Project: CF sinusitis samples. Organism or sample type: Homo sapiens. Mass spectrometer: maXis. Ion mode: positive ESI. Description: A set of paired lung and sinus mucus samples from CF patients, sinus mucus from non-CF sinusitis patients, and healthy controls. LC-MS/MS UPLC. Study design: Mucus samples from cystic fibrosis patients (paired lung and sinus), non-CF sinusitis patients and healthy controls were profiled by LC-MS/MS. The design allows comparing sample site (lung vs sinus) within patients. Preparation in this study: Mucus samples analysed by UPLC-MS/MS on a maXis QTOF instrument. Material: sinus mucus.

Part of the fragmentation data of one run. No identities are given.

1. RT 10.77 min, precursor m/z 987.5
227.0 (100), 362.9 (30), 647.5 (23), 201.0 (16), 159.0 (15), 229.0 (12), 760.8 (11), 810.8 (11), 294.9 (11), 490.9 (10)

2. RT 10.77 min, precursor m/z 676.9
404.9 (100), 201.0 (90), 266.0 (64), 336.9 (52), 201.0 (50), 472.9 (41), 401.9 (41), 159.0 (40), 474.9 (37), 362.9 (26)

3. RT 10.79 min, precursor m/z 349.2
349.2 (100), 277.0 (90), 188.1 (32), 347.2 (25), 303.2 (23), 164.9 (14), 294.5 (10)

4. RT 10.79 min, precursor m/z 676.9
336.9 (100), 266.0 (98), 472.9 (89), 227.0 (80), 404.9 (66), 474.9 (51), 364.3 (46), 540.9 (43), 159.0 (36), 407.0 (35)

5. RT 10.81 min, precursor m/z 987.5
227.0 (100), 362.9 (43), 294.9 (25), 781.6 (17), 647.5 (14), 848.5 (13), 430.9 (11), 786.9 (11), 159.0 (10), 363.9 (10)

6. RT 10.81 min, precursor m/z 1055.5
227.0 (100), 430.9 (74), 362.9 (43), 294.9 (32), 647.6 (26), 216.9 (21), 434.2 (14), 935.3 (13), 962.9 (13), 715.9 (13)

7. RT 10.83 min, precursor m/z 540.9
201.0 (100), 159.0 (38), 271.0 (26), 222.0 (24), 133.0 (24), 266.0 (24), 202.0 (23), 220.1 (23), 336.9 (22), 130.0 (22)

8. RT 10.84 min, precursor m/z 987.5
227.0 (100), 362.9 (46), 159.0 (16), 780.6 (14), 228.0 (12), 294.9 (12), 647.6 (11), 364.0 (11), 472.9 (9), 235.1 (8)

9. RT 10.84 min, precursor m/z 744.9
336.9 (100), 227.0 (84), 472.9 (75), 406.9 (50), 266.0 (49), 404.9 (49), 401.9 (44), 439.2 (35), 476.9 (34), 93.0 (34)

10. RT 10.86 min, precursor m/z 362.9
159.0 (100), 301.1 (46), 91.0 (45), 121.1 (40), 157.0 (37), 361.2 (35), 186.9 (33), 227.0 (32), 242.1 (32), 344.2 (32)

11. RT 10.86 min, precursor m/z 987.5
227.0 (100), 159.0 (16), 294.9 (14), 362.9 (13), 780.6 (11), 447.9 (8), 584.0 (8), 361.0 (7), 573.3 (7), 841.3 (7)

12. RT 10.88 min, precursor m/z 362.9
159.0 (100), 227.0 (61), 363.2 (39), 91.0 (37), 149.0 (32), 230.1 (30), 363.3 (29), 231.1 (28), 105.0 (27), 232.1 (27)

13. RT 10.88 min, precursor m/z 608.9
201.0 (100), 227.0 (29), 203.0 (29), 266.0 (26), 125.1 (22), 608.6 (22), 277.2 (19), 169.1 (19), 243.0 (18), 283.3 (18)

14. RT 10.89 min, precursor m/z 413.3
150.1 (100), 181.1 (27), 189.0 (26), 120.1 (21), 171.1 (21), 387.3 (21), 108.0 (20), 151.1 (20), 130.1 (18), 373.2 (16)

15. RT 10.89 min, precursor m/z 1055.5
362.9 (100), 430.9 (100), 227.0 (91), 294.9 (40), 431.9 (35), 159.0 (33), 647.6 (32), 849.6 (26), 627.5 (24), 844.8 (24)

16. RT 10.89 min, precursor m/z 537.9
266.0 (100), 130.0 (78), 201.0 (75), 198.0 (72), 537.6 (60), 227.0 (55), 153.1 (47), 203.1 (45), 265.1 (44), 133.0 (43)

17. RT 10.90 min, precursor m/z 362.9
363.3 (100), 159.0 (96), 227.0 (77), 305.2 (56), 91.0 (43), 134.1 (43), 362.8 (38), 361.1 (37), 325.2 (32), 320.2 (28)

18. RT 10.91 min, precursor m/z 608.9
201.0 (100), 203.0 (28), 268.9 (27), 266.0 (25), 227.0 (24), 159.0 (20), 608.6 (19), 123.1 (18), 336.9 (18), 337.9 (16)

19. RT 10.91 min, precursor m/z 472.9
159.0 (100), 215.0 (70), 131.0 (58), 133.0 (58), 203.1 (48), 363.2 (47), 471.3 (47), 135.0 (44), 330.9 (43), 412.8 (43)

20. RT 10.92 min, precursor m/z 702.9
227.0 (100), 362.9 (50), 294.9 (26), 159.0 (20), 430.9 (15), 339.3 (11), 184.1 (11), 197.1 (9), 268.0 (9), 135.0 (8)

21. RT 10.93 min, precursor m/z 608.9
201.0 (100), 266.0 (49), 336.9 (34), 227.0 (25), 538.3 (21), 199.0 (18), 271.0 (17), 270.0 (17), 576.2 (17), 451.2 (16)

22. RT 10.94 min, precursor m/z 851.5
227.0 (100), 159.0 (63), 647.6 (19), 781.5 (16), 430.9 (13), 648.6 (13), 362.9 (11), 472.9 (10), 780.6 (10), 378.9 (8)

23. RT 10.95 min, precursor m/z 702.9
227.0 (100), 362.9 (39), 339.3 (33), 294.9 (21), 430.9 (19), 159.0 (14), 47.9 (12), 654.6 (11), 267.1 (11), 239.1 (10)

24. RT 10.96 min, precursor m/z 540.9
201.0 (100), 135.0 (39), 271.0 (35), 130.0 (32), 227.0 (29), 227.0 (20), 291.2 (19), 264.3 (19), 492.6 (18), 538.3 (18)

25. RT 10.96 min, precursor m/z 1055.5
227.0 (100), 362.9 (72), 430.9 (65), 229.0 (23), 780.6 (21), 159.0 (18), 702.0 (13), 363.9 (13), 647.6 (13), 781.9 (13)

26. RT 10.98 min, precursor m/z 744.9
401.9 (100), 227.0 (54), 469.9 (50), 472.9 (50), 266.0 (46), 608.9 (45), 336.9 (34), 404.9 (29), 473.9 (25), 407.0 (25)

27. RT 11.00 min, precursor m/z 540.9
201.0 (100), 264.3 (96), 135.0 (55), 130.0 (48), 282.3 (40), 159.0 (34), 265.3 (23), 193.1 (21), 237.1 (19), 136.0 (18)

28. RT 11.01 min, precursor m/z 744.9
201.0 (100), 266.0 (64), 227.0 (51), 336.9 (44), 401.2 (30), 150.1 (30), 271.0 (28), 295.0 (28), 404.9 (28), 741.6 (27)

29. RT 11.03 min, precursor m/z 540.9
201.0 (100), 264.3 (82), 265.3 (53), 252.3 (43), 202.0 (28), 283.3 (24), 130.0 (18), 541.1 (18), 539.3 (18), 492.5 (16)

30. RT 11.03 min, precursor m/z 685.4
685.4 (100), 619.5 (53), 216.9 (46), 227.0 (29), 467.2 (28), 524.8 (27), 230.9 (26), 310.9 (26), 368.9 (25), 278.9 (25)

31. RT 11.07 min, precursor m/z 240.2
100.1 (100), 111.1 (92), 133.1 (79), 181.1 (75), 113.1 (66), 197.1 (66), 121.1 (63), 198.1 (52), 240.2 (47)

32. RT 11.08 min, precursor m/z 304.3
273.2 (100), 212.2 (96), 275.2 (79), 304.3 (75), 91.1 (74), 213.6 (45), 293.0 (42)

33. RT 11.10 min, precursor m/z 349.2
349.2 (100), 233.1 (33), 139.1 (27), 147.9 (24), 236.1 (24), 138.0 (23), 347.0 (11), 150.1 (10)

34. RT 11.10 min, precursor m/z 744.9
266.0 (100), 226.9 (97), 336.9 (97), 472.9 (76), 404.9 (60), 362.9 (59), 469.9 (53), 540.9 (48), 709.4 (48), 159.0 (45)

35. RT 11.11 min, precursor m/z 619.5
619.5 (100), 227.0 (34), 619.4 (20), 336.9 (19), 534.9 (15), 616.1 (14), 130.0 (13), 582.3 (13), 584.4 (13), 617.4 (12)

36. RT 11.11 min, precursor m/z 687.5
619.5 (100), 620.5 (50), 685.4 (16), 621.5 (11), 227.0 (10), 159.0 (9), 208.9 (8), 344.9 (7), 266.0 (6), 622.5 (6)

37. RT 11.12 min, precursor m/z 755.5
620.5 (100), 619.5 (98), 159.0 (72), 184.1 (63), 226.9 (45), 711.4 (32), 150.1 (31), 130.0 (29), 712.4 (24), 193.1 (23)

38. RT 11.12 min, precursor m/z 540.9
201.0 (100), 264.3 (64), 135.0 (62), 159.0 (39), 497.3 (36), 254.3 (35), 312.9 (35), 398.2 (33), 251.1 (33), 259.2 (32)

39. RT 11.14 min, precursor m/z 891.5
227.0 (100), 159.0 (32), 294.9 (22), 263.1 (15), 502.9 (10), 709.3 (9), 228.0 (8), 267.1 (8), 201.0 (8), 822.5 (8)

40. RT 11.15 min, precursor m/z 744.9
472.9 (100), 227.0 (83), 201.0 (67), 404.9 (51), 336.9 (45), 469.9 (41), 362.9 (38), 540.9 (37), 338.9 (36), 271.0 (32)

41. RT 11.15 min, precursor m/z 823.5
227.0 (100), 159.0 (40), 619.5 (33), 378.9 (21), 531.7 (19), 681.8 (16), 421.9 (16), 135.0 (15), 354.9 (15), 326.9 (14)

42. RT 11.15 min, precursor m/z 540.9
201.0 (100), 135.0 (50), 130.0 (36), 473.8 (21), 492.6 (20), 266.0 (20), 268.9 (20), 282.3 (19), 226.9 (18), 160.0 (17)

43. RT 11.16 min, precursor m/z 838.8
227.0 (100), 362.9 (75), 430.9 (69), 566.9 (22), 498.9 (22), 294.9 (20), 159.0 (18), 431.9 (17), 227.0 (15), 228.0 (15)

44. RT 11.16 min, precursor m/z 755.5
619.5 (100), 620.5 (59), 184.1 (58), 226.9 (28), 133.0 (20), 711.4 (18), 130.0 (18), 695.5 (17), 366.9 (16), 434.9 (13)

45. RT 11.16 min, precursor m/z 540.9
201.0 (100), 254.3 (19), 130.0 (17), 281.3 (16), 540.9 (16), 217.1 (16), 282.3 (15), 497.4 (15), 134.0 (12), 271.0 (12)

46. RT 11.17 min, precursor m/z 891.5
227.0 (100), 294.9 (22), 159.0 (18), 619.5 (12), 296.0 (11), 130.0 (7), 647.5 (7), 649.6 (7), 201.0 (7), 298.1 (6)

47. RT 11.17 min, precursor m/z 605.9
201.0 (100), 266.0 (80), 130.0 (54), 227.0 (36), 135.0 (27), 146.8 (25), 489.8 (25), 404.9 (25), 446.9 (23), 285.1 (23)

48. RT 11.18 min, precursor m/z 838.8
362.9 (100), 430.9 (97), 227.0 (59), 498.9 (35), 294.9 (32), 243.9 (22), 566.9 (21), 432.0 (14), 499.9 (13), 176.9 (13)

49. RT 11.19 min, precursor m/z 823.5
227.0 (100), 159.0 (39), 647.5 (18), 619.5 (17), 620.6 (15), 91.0 (14), 664.7 (13), 150.1 (13), 283.3 (12), 495.6 (12)

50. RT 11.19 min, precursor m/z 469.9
198.0 (100), 130.0 (50), 244.9 (47), 204.2 (46), 226.2 (43), 286.0 (43), 91.0 (42), 159.0 (42), 197.0 (37), 131.0 (35)

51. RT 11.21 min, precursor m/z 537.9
266.0 (100), 201.0 (55), 336.9 (36), 130.0 (35), 227.0 (33), 537.6 (28), 537.6 (20), 216.9 (17), 526.8 (17), 159.0 (16)

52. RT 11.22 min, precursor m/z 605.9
201.0 (100), 227.0 (70), 266.0 (52), 159.0 (42), 153.1 (29), 130.0 (26), 294.9 (26), 538.4 (26), 482.5 (25), 211.1 (25)

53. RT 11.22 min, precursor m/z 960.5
227.0 (100), 362.9 (15), 200.9 (14), 294.9 (11), 647.6 (10), 534.9 (9), 430.9 (9), 935.0 (9), 339.0 (8), 447.9 (7)

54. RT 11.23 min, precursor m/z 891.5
227.0 (100), 228.0 (19), 294.9 (11), 159.0 (10), 128.8 (9), 297.0 (8), 267.1 (7), 867.7 (7), 229.1 (7), 824.5 (6)

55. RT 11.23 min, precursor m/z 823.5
227.0 (100), 164.1 (56), 159.0 (51), 685.4 (44), 686.4 (29), 619.5 (26), 648.6 (18), 486.0 (14), 242.9 (14), 267.2 (14)

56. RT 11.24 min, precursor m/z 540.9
201.0 (100), 130.0 (45), 159.0 (29), 254.3 (24), 198.0 (21), 135.0 (19), 298.2 (19), 131.0 (19), 338.3 (18), 495.5 (18)

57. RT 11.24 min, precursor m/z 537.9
266.0 (100), 201.0 (89), 130.0 (75), 336.9 (66), 267.0 (54), 227.0 (39), 404.9 (38), 268.9 (30), 198.0 (30), 108.0 (28)

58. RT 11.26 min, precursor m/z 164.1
135.1 (100), 134.1 (71), 164.1 (22), 120.1 (20), 149.1 (19), 148.1 (16), 150.1 (12), 136.1 (9), 108.1 (9), 115.3 (9)

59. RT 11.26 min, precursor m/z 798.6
136.1 (100), 137.1 (18), 121.1 (11), 135.0 (5), 227.0 (5), 619.5 (4), 134.1 (4), 685.4 (4), 796.5 (3)

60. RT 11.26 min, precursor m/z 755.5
685.4 (100), 619.5 (57), 184.1 (48), 686.4 (46), 159.0 (26), 227.0 (23), 620.5 (22), 687.4 (18), 621.5 (14), 481.2 (10)

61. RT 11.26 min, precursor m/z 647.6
647.6 (100), 201.0 (37), 227.0 (36), 139.1 (22), 266.0 (21), 270.9 (21), 647.4 (20), 151.1 (20), 133.0 (20), 380.9 (19)

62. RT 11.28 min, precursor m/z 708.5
607.4 (100), 663.5 (81), 608.4 (38), 664.5 (38), 551.3 (34), 227.0 (27), 495.3 (27), 665.5 (12), 243.0 (12), 552.3 (11)

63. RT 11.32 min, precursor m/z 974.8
430.9 (100), 226.9 (68), 498.9 (68), 566.9 (47), 634.9 (25), 362.9 (25), 636.9 (24), 686.4 (22), 502.9 (22), 309.2 (21)

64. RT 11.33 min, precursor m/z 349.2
349.2 (100), 159.1 (21), 163.1 (17), 237.1 (17), 218.1 (16), 216.1 (16), 213.0 (12), 139.3 (9), 349.2 (8), 181.0 (2)

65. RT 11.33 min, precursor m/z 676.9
336.9 (100), 226.9 (68), 404.9 (52), 266.0 (31), 362.9 (31), 430.9 (24), 269.0 (23), 298.9 (23), 472.9 (22), 474.9 (20)

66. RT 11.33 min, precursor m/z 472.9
135.0 (100), 130.0 (81), 201.0 (81), 471.3 (69), 437.3 (68), 222.0 (63), 470.3 (63), 312.9 (52), 203.0 (49), 131.0 (48)

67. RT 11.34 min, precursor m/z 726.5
685.4 (100), 686.4 (37), 687.4 (15), 227.0 (11), 339.3 (6), 685.6 (4), 159.0 (3), 687.0 (3)

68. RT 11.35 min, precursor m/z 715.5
647.6 (100), 648.6 (40), 242.9 (25), 226.9 (24), 713.6 (15), 465.2 (15), 649.6 (15), 703.8 (14), 310.0 (14), 613.3 (12)

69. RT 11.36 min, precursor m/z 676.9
201.0 (100), 336.9 (71), 227.0 (45), 266.0 (40), 271.0 (22), 477.5 (18), 201.0 (16), 393.0 (16), 184.1 (16), 198.0 (15)

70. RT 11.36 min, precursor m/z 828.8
159.0 (100), 422.9 (88), 420.9 (82), 201.0 (78), 227.0 (68), 362.9 (65), 472.9 (52), 271.0 (51), 430.9 (51), 431.9 (49)

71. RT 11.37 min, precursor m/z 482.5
482.5 (100), 254.3 (25), 464.5 (22), 196.1 (11), 226.3 (10), 144.0 (9), 353.0 (9), 146.0 (9), 480.3 (9), 159.0 (9)

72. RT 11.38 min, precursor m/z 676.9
201.0 (100), 227.0 (42), 271.0 (34), 336.9 (33), 266.0 (24), 136.0 (19), 211.1 (17), 329.2 (17), 267.0 (16), 560.9 (16)

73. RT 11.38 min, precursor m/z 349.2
349.2 (100), 292.2 (22), 249.1 (18), 263.0 (11), 347.2 (11), 349.1 (7), 349.6 (7), 347.6 (7), 347.2 (6), 100.3 (2)

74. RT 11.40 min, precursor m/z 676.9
336.9 (100), 227.0 (65), 404.9 (52), 472.9 (50), 201.0 (45), 159.0 (35), 474.9 (31), 271.0 (28), 540.9 (28), 469.9 (27)

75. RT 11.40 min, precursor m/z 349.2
349.2 (100), 279.1 (19), 137.1 (19), 282.1 (16), 323.2 (14)

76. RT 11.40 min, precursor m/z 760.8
184.1 (100), 227.0 (43), 352.9 (24), 420.9 (24), 159.0 (21), 421.9 (17), 378.9 (16), 270.0 (16), 271.0 (16), 421.0 (16)

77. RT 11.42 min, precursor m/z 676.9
336.9 (100), 404.9 (97), 227.0 (91), 266.0 (90), 271.0 (68), 362.9 (45), 159.0 (43), 401.9 (39), 317.2 (31), 430.9 (30)

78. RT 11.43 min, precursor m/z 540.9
201.0 (100), 130.0 (28), 227.0 (25), 284.3 (21), 135.0 (21), 388.2 (14), 219.1 (14), 297.3 (14), 254.3 (13), 489.8 (13)

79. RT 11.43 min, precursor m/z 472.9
135.0 (100), 201.0 (72), 471.3 (55), 134.0 (51), 131.0 (45), 319.1 (44), 472.8 (44), 473.1 (42), 159.0 (42), 312.9 (41)

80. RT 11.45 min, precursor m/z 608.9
201.0 (100), 336.9 (96), 266.0 (54), 294.9 (50), 271.0 (45), 404.9 (45), 226.9 (43), 472.9 (38), 335.0 (36), 606.9 (29)

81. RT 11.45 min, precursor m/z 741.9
227.0 (100), 266.0 (83), 336.9 (70), 159.0 (56), 401.9 (36), 269.0 (33), 494.6 (30), 242.9 (27), 201.0 (23), 151.1 (20)

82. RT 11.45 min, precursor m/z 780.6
227.0 (100), 647.6 (40), 780.6 (31), 147.0 (22), 184.1 (21), 693.8 (21), 398.9 (19), 371.9 (18), 635.6 (18), 159.0 (18)

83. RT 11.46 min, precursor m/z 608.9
201.0 (100), 226.9 (34), 135.0 (26), 606.9 (26), 266.0 (23), 271.0 (19), 133.0 (17), 219.1 (17), 363.1 (17), 449.9 (17)

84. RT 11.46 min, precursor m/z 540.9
201.0 (100), 266.0 (67), 135.0 (55), 227.0 (49), 159.0 (34), 266.3 (24), 298.9 (23), 504.3 (22), 538.6 (21), 538.6 (20)

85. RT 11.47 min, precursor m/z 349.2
349.2 (100), 124.1 (34), 293.1 (33), 130.0 (30), 123.1 (28), 337.2 (28), 232.1 (27), 284.1 (25), 200.0 (22), 233.1 (21)

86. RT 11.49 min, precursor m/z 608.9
336.9 (100), 201.0 (90), 266.0 (65), 227.0 (49), 271.0 (28), 404.9 (24), 355.1 (24), 135.0 (23), 307.0 (23), 469.9 (21)

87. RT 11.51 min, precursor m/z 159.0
146.1 (100), 128.1 (52), 145.1 (48), 52.9 (45), 159.1 (37), 143.1 (15), 119.1 (13), 116.0 (5)

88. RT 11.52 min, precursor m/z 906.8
430.9 (100), 362.9 (62), 227.0 (53), 566.9 (42), 498.9 (39), 294.9 (21), 159.0 (20), 634.9 (13), 634.9 (13), 582.9 (13)

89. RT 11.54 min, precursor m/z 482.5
482.5 (100), 254.3 (26), 464.5 (10), 465.5 (10), 255.3 (9), 159.0 (9), 258.3 (7), 282.3 (7), 226.3 (6), 268.3 (5)

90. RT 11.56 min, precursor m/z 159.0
146.1 (100), 145.1 (44), 129.1 (26), 145.7 (24)

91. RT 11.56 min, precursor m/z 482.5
482.5 (100), 254.3 (27), 258.3 (16), 465.5 (8), 464.5 (7), 255.3 (7), 283.3 (6), 482.4 (5), 268.3 (5), 348.3 (4)

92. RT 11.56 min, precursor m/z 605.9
201.0 (100), 227.0 (44), 266.0 (35), 159.0 (18), 378.9 (14), 198.0 (13), 400.9 (12), 150.1 (12), 199.0 (12), 556.8 (12)

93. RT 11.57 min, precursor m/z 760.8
184.1 (100), 227.0 (90), 362.9 (54), 758.6 (47), 420.9 (43), 352.9 (41), 336.9 (36), 159.0 (32), 464.9 (29), 216.9 (29)

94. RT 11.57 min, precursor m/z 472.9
135.0 (100), 223.1 (84), 183.1 (69), 159.0 (68), 277.1 (67), 471.3 (62), 201.0 (57), 312.9 (56), 263.2 (55), 175.0 (51)

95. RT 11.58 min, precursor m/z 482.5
482.5 (100), 464.5 (21), 254.3 (20), 282.3 (15), 226.2 (11), 258.3 (11), 230.3 (10), 286.3 (7), 465.5 (6), 226.9 (5)

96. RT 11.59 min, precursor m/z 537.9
201.0 (100), 159.0 (37), 130.0 (32), 266.0 (30), 227.0 (27), 91.0 (20), 492.6 (19), 207.1 (19), 273.0 (18), 281.1 (18)

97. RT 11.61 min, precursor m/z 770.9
227.0 (100), 362.9 (81), 430.9 (46), 159.0 (20), 294.9 (13), 229.0 (11), 498.9 (11), 108.1 (9), 266.0 (9), 175.0 (9)

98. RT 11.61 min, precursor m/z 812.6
150.1 (100), 151.1 (24), 227.0 (22), 362.9 (18), 266.0 (16), 404.9 (8), 474.9 (8), 430.9 (8), 472.9 (8), 469.9 (7)

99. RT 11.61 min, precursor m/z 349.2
349.2 (100), 347.2 (24), 148.1 (23), 150.1 (22), 232.1 (21), 230.1 (18), 331.2 (16), 146.4 (3)

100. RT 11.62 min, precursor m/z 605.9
201.0 (100), 266.0 (97), 227.0 (46), 271.0 (22), 276.9 (20), 336.9 (20), 130.0 (19), 159.0 (18), 433.4 (18), 463.3 (18)

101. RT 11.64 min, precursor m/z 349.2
349.2 (100), 265.1 (35), 122.1 (34), 332.2 (28), 143.0 (28), 227.0 (26), 349.3 (23), 205.0 (23), 204.0 (16)

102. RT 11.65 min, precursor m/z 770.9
227.0 (100), 362.9 (80), 430.9 (37), 159.0 (16), 498.9 (9), 294.9 (8), 228.0 (8), 570.8 (7), 229.0 (7), 150.1 (6)

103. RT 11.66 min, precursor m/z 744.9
404.9 (100), 336.9 (79), 472.9 (75), 227.0 (40), 333.9 (32), 401.9 (31), 474.9 (27), 266.0 (26), 362.9 (24), 228.0 (24)

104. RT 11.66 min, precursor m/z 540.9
201.0 (100), 135.0 (46), 159.0 (42), 227.0 (25), 336.9 (22), 282.3 (21), 130.0 (19), 538.6 (19), 406.0 (18), 268.0 (18)

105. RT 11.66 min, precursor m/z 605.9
201.0 (100), 266.0 (84), 227.0 (82), 198.0 (40), 336.9 (23), 267.1 (21), 268.9 (19), 175.0 (16), 130.0 (16), 362.9 (16)

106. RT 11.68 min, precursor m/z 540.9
201.0 (100), 130.0 (27), 135.0 (26), 266.0 (22), 159.0 (19), 227.0 (16), 268.9 (15), 199.0 (13), 150.1 (12), 131.0 (12)

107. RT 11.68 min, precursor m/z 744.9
336.9 (100), 271.0 (60), 227.0 (56), 266.0 (38), 135.0 (32), 430.9 (27), 404.9 (27), 174.9 (24), 159.0 (23), 401.9 (23)

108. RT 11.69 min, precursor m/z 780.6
647.6 (100), 227.0 (65), 780.5 (47), 702.9 (46), 336.0 (37), 381.3 (37), 159.0 (34), 567.0 (32), 150.1 (30), 624.8 (29)

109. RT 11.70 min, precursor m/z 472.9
471.3 (100), 133.0 (76), 135.0 (64), 200.9 (64), 159.0 (61), 226.9 (45), 253.1 (41), 146.0 (40), 197.1 (37), 330.9 (36)

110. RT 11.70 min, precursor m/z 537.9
201.0 (100), 130.0 (48), 159.0 (44), 282.3 (36), 266.0 (28), 198.0 (27), 255.3 (17), 227.0 (17), 536.4 (15), 131.0 (14)

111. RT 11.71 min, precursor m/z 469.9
200.9 (100), 130.0 (86), 330.9 (35), 379.1 (35), 299.1 (33), 198.0 (31), 159.0 (31), 266.0 (30), 140.2 (26), 227.0 (26)

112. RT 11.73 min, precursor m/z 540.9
201.0 (100), 227.0 (55), 540.9 (38), 159.0 (36), 135.0 (35), 504.3 (28), 538.6 (26), 131.0 (25), 173.0 (24), 505.3 (24)

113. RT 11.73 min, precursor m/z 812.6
150.1 (100), 227.0 (27), 151.1 (20), 401.9 (20), 201.0 (16), 336.9 (16), 271.0 (14), 159.0 (11), 472.9 (11), 266.0 (9)

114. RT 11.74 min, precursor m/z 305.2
305.2 (100), 212.2 (77), 213.2 (34), 248.1 (32), 254.1 (25), 91.1 (25), 290.2 (22), 289.1 (21), 92.6 (20), 256.1 (19)

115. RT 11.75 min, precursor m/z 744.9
227.0 (100), 336.9 (81), 266.0 (70), 406.9 (60), 469.9 (58), 608.9 (50), 362.9 (46), 472.9 (45), 685.4 (44), 431.0 (40)

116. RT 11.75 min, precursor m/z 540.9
201.0 (100), 135.0 (43), 130.0 (32), 420.9 (20), 269.0 (19), 254.3 (18), 198.0 (17), 266.0 (17), 133.0 (16), 434.9 (15)

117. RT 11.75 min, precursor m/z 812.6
150.1 (100), 266.0 (32), 227.0 (27), 404.9 (25), 336.9 (18), 498.9 (15), 294.9 (14), 271.0 (13), 430.9 (12), 362.8 (10)

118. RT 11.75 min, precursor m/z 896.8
227.0 (100), 488.9 (68), 566.9 (56), 362.9 (48), 556.9 (48), 608.9 (39), 352.9 (34), 444.2 (34), 298.9 (33), 423.9 (33)
